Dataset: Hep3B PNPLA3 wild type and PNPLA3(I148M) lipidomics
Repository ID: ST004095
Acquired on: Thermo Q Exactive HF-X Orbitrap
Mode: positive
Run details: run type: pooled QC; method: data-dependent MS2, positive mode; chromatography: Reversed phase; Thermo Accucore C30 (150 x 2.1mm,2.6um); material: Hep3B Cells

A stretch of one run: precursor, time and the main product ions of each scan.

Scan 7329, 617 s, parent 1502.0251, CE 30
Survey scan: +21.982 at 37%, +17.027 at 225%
1) 211.841|221
2) 211.854|999
3) 211.864|192
4) 302.786|240
5) 313.274|452
6) 339.290|238
7) 417.719|159
8) 597.486|230
9) 598.490|172
10) 624.507|217

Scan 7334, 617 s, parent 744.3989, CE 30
1) 86.097|39
2) 184.073|999
3) 302.791|33

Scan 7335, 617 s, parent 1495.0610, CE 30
1) 184.073|999
2) 229.066|103
3) 302.783|334
4) 302.804|231
5) 402.950|133
6) 532.882|98
7) 577.258|96
8) 635.081|105
9) 702.667|110
10) 1047.115|123

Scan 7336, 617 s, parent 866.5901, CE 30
1) 62.955|264
2) 79.102|246
3) 86.961|273
4) 277.726|284
5) 302.785|999
6) 462.485|289
7) 522.819|254
8) 702.599|366
9) 722.503|268
10) 846.546|328

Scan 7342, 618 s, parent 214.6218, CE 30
1) 77.010|666
2) 92.086|668
3) 146.015|693
4) 155.070|710
5) 191.024|999

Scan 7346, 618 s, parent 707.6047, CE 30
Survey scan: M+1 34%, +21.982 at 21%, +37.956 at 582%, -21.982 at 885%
1) 67.052|67
2) 184.073|145
3) 229.169|61
4) 261.976|73
5) 302.795|306
6) 516.248|67
7) 684.000|69
8) 702.592|105
9) 702.652|77
10) 707.604|999

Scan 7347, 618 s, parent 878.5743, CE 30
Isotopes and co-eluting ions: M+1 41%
1) 134.000|211
2) 302.790|999
3) 302.807|204
4) 334.759|213
5) 406.814|214
6) 414.891|246
7) 444.057|190
8) 474.281|217
9) 585.049|242
10) 702.164|241

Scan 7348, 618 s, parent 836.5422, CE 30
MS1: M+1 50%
1) 90.100|236
2) 169.060|218
3) 200.798|268
4) 231.000|212
5) 245.303|230
6) 302.797|999
7) 446.956|245
8) 702.196|430
9) 730.022|295

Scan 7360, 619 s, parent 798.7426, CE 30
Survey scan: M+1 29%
1) 67.012|98
2) 112.904|99
3) 114.128|999
4) 210.767|98
5) 258.857|99
6) 302.779|188
7) 302.801|271
8) 325.748|107
9) 344.826|98
10) 601.326|126

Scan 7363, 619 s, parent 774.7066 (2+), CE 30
1) 149.645|364
2) 184.073|701
3) 302.781|531
4) 302.802|585
5) 384.325|999
6) 401.352|516
7) 702.219|336
8) 759.634|386
9) 1173.617|350
10) 1523.654|362

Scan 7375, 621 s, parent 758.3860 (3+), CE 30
1) 184.073|999
2) 185.077|270
3) 186.078|93
4) 302.796|30
5) 384.325|37
6) 386.342|39
7) 401.353|26
8) 403.368|21

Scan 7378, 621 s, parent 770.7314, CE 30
1) 86.097|71
2) 184.073|999
3) 185.077|212
4) 186.077|104
5) 302.787|140
6) 302.807|41
7) 437.702|39
8) 441.147|41
9) 506.303|42
10) 702.570|56

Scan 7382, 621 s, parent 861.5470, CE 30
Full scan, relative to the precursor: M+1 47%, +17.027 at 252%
1) 64.907|249
2) 80.022|256
3) 180.947|290
4) 302.793|999
5) 444.887|289
6) 515.310|291
7) 637.085|270
8) 755.073|260
9) 820.868|315
10) 845.900|296

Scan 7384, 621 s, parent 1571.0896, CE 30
1) 184.073|999
2) 192.488|88
3) 302.776|157
4) 302.799|526
5) 454.591|77
6) 504.381|78
7) 596.362|85
8) 718.256|213
9) 1083.474|81
10) 1503.323|88

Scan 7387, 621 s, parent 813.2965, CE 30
1) 101.130|461
2) 102.081|407
3) 142.833|446
4) 302.782|944
5) 302.801|999
6) 460.301|461
7) 495.302|451
8) 641.851|508
9) 694.254|538
10) 701.873|527

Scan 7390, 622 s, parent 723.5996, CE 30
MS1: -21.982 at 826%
1) 88.101|82
2) 184.073|209
3) 281.154|91
4) 290.949|99
5) 302.790|366
6) 302.811|91
7) 491.889|89
8) 573.169|86
9) 702.069|96
10) 723.600|999

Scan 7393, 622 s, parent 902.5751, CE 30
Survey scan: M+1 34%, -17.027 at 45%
1) 107.958|231
2) 180.030|229
3) 211.823|454
4) 211.835|999
5) 302.794|452
6) 341.304|302
7) 651.798|219
8) 768.607|257
9) 833.906|239
10) 846.469|264

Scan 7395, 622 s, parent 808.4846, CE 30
1) 86.097|45
2) 184.073|999
3) 185.077|205
4) 186.077|70

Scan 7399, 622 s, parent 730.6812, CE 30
1) 86.097|40
2) 105.070|25
3) 184.073|999
4) 384.325|124
5) 386.341|207
6) 401.352|22

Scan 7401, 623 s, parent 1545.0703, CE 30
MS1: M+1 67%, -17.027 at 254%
1) 110.727|45
2) 155.885|44
3) 184.073|999
4) 185.077|51
5) 302.799|149
6) 306.205|40
7) 387.763|41
8) 666.458|43
9) 796.561|54
10) 1331.616|45

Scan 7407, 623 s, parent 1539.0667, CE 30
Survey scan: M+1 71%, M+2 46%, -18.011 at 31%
1) 184.073|269
2) 210.499|999
3) 210.510|174
4) 302.780|136
5) 302.799|176
6) 339.288|299
7) 623.502|233
8) 658.951|84
9) 1164.599|95
10) 1302.841|83

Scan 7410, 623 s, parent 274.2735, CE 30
1) 79.093|29
2) 94.059|28
3) 121.025|29
4) 150.866|29
5) 166.020|26
6) 166.167|34
7) 274.273|999

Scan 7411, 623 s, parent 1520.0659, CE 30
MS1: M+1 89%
1) 118.389|56
2) 131.144|51
3) 184.073|999
4) 302.792|272
5) 310.034|56
6) 339.377|52
7) 494.842|54
8) 702.148|75
9) 792.364|72
10) 1437.854|64

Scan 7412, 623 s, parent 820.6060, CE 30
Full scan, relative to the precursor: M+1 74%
1) 63.926|124
2) 162.927|133
3) 184.073|391
4) 239.085|131
5) 258.853|126
6) 302.791|652
7) 339.289|999
8) 396.410|146
9) 645.679|151
10) 702.161|275

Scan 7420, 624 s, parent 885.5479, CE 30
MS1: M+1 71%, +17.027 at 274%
1) 95.086|598
2) 174.956|544
3) 302.781|905
4) 302.802|999
5) 334.801|475
6) 438.713|442
7) 505.090|527
8) 643.049|537
9) 703.907|652
10) 721.080|512

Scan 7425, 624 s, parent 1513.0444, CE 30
1) 184.073|999
2) 193.063|399
3) 247.130|393
4) 302.799|845
5) 339.289|863
6) 340.293|375
7) 678.811|377
8) 721.675|416
9) 1171.801|408
10) 1311.753|361

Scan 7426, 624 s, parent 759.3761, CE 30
1) 74.097|999
2) 75.100|77
3) 128.838|39
4) 184.073|476
5) 185.077|183
6) 186.078|112
7) 302.778|72
8) 302.800|101
9) 386.341|40
10) 387.342|48

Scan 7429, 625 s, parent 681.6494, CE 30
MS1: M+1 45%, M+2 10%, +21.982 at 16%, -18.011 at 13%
1) 78.111|33
2) 100.112|219
3) 125.129|33
4) 277.898|33
5) 302.789|125
6) 303.800|35
7) 364.356|217
8) 381.355|46
9) 381.383|999
10) 645.628|246

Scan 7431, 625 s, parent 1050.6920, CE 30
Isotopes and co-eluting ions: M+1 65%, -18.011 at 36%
1) 178.787|237
2) 262.252|510
3) 264.268|999
4) 282.883|215
5) 297.800|211
6) 302.780|227
7) 302.798|619
8) 390.189|266
9) 608.203|214
10) 608.406|234

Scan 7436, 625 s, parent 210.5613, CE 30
1) 58.997|450
2) 62.073|844
3) 87.045|606
4) 107.070|730
5) 149.060|999
